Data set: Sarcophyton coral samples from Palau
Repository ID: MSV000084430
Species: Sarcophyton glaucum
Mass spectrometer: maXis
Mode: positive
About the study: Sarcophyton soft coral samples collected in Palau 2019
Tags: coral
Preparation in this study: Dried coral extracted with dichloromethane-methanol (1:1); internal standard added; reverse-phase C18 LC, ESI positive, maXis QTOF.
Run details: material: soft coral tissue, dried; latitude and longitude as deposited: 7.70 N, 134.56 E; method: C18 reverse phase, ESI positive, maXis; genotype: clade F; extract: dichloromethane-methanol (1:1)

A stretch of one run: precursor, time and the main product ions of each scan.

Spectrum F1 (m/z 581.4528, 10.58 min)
[
282.266,1
296.317,1
300.311,1
323.187,8
324.196,2
325.204,21
326.206,8
327.209,4
579.437,20
581.453,100
]

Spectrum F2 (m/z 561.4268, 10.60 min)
[
95.014,7
277.200,3
307.191,12
308.194,4
559.132,4
559.375,5
559.428,6
559.472,6
559.516,23
561.426,100
]

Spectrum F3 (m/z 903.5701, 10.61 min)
[
537.245,19
538.253,43
565.244,27
566.247,19
607.257,22
625.265,100
626.270,46
885.555,28
886.558,17
903.569,83
]

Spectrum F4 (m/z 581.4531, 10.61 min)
[
296.318,4
301.196,3
323.186,12
324.193,8
325.202,30
327.219,6
578.483,3
579.355,3
579.437,43
581.449,100
]

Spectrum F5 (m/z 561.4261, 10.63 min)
[
95.016,5
107.055,3
277.197,4
307.191,16
308.197,5
559.128,4
559.379,5
559.445,6
559.514,29
561.427,100
]

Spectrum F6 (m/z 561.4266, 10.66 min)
[
95.017,10
149.069,5
196.072,4
307.190,26
308.197,7
558.447,4
559.131,3
559.385,8
559.516,35
561.425,100
]

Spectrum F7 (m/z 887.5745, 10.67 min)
[
531.239,11
559.237,11
591.260,100
592.263,44
608.260,23
609.269,78
610.274,33
869.561,14
870.566,11
887.574,52
]

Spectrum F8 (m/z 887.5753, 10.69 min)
[
531.236,11
559.234,8
591.259,100
592.263,43
593.266,9
608.263,15
609.271,53
610.273,19
869.563,10
887.571,29
]

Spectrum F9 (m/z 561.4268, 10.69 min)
[
95.014,9
149.068,5
277.197,6
307.188,34
308.196,10
310.298,3
559.385,5
559.463,5
559.515,24
561.425,100
]

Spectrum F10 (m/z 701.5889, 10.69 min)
[
83.049,25
97.068,46
135.088,23
147.089,29
255.194,53
311.258,35
409.373,40
410.380,21
698.551,100
699.535,29
]

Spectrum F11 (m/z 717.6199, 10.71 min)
[
90.002,4
108.016,25
334.299,4
352.311,100
353.312,23
398.301,9
416.312,94
417.316,23
418.314,9
579.437,3
]

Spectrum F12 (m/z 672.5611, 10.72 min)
[
90.002,5
108.015,23
334.297,8
352.311,100
353.314,27
398.301,6
416.311,38
417.317,12
418.319,4
607.474,5
]

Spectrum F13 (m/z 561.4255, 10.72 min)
[
95.016,13
307.192,28
308.196,10
558.460,8
559.129,14
559.377,16
559.433,17
559.469,23
559.513,96
561.425,100
]

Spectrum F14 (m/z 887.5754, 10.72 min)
[
531.237,12
559.234,8
591.260,100
592.263,39
593.263,10
608.262,12
609.271,48
610.274,18
870.562,8
887.574,22
]

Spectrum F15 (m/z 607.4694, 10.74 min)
[
209.094,1
323.187,4
324.191,2
349.201,1
352.384,1
355.220,1
604.512,1
605.458,2
605.505,2
607.469,100
]

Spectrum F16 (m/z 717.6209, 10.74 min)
[
108.016,22
334.305,5
349.188,10
352.311,100
353.313,25
369.341,7
398.297,6
416.313,77
417.315,20
418.312,8
]

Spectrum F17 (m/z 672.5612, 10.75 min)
[
108.016,17
334.302,7
352.311,100
353.314,22
398.301,5
416.313,31
417.317,8
418.316,4
607.466,14
669.537,5
]

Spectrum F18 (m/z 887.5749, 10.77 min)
[
531.238,8
559.231,8
591.259,100
592.263,38
593.267,8
608.262,14
609.270,42
610.274,20
869.562,12
887.574,30
]

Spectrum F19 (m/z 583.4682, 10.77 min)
[
266.268,4
280.248,3
282.268,4
308.283,4
325.201,4
327.218,13
328.225,4
580.440,14
581.454,24
583.468,100
]

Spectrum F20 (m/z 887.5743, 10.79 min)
[
531.237,12
559.233,9
591.260,100
592.263,45
593.265,10
608.263,16
609.270,49
610.274,20
869.563,10
887.573,29
]

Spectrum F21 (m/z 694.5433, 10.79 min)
[
279.217,2
374.294,15
375.298,3
438.296,36
439.297,10
440.300,3
630.544,24
631.548,11
632.552,2
694.543,100
]

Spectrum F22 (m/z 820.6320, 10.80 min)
[
146.954,2
184.053,1
635.536,2
636.550,1
759.538,4
760.538,2
761.549,1
817.609,1
818.608,4
820.632,100
]

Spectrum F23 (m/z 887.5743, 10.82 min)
[
531.236,12
549.247,9
559.231,9
591.260,100
592.263,42
608.263,14
609.270,49
610.274,19
869.562,10
887.574,22
]

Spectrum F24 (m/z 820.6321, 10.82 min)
[
184.050,1
635.543,1
636.536,1
753.553,1
759.530,3
760.542,1
817.608,1
818.613,2
818.693,1
820.632,100
]

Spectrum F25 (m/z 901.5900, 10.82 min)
[
531.238,14
563.262,14
591.259,100
592.263,45
622.272,9
623.285,31
624.292,10
625.267,9
869.565,18
901.590,31
]

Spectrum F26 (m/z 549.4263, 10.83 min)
[
95.016,8
131.057,3
149.070,3
157.077,3
159.090,4
296.318,3
307.190,24
308.198,4
547.465,3
549.426,100
]

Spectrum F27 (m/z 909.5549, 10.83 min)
[
537.224,24
555.237,21
581.214,12
587.260,13
588.264,8
613.239,14
614.247,8
631.253,100
632.257,31
909.556,74
]

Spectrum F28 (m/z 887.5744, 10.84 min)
[
531.237,13
549.247,9
559.233,9
591.260,100
592.263,41
608.263,14
609.270,46
610.274,18
869.564,9
887.574,22
]

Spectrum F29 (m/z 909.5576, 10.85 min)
[
537.222,25
538.230,10
555.237,26
581.212,10
587.265,17
613.242,11
631.253,100
632.255,37
633.259,8
909.556,71
]

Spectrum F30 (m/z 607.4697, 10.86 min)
[
149.020,5
221.066,4
239.076,9
284.996,13
299.049,7
323.188,6
355.060,23
356.062,6
604.521,4
607.469,100
]
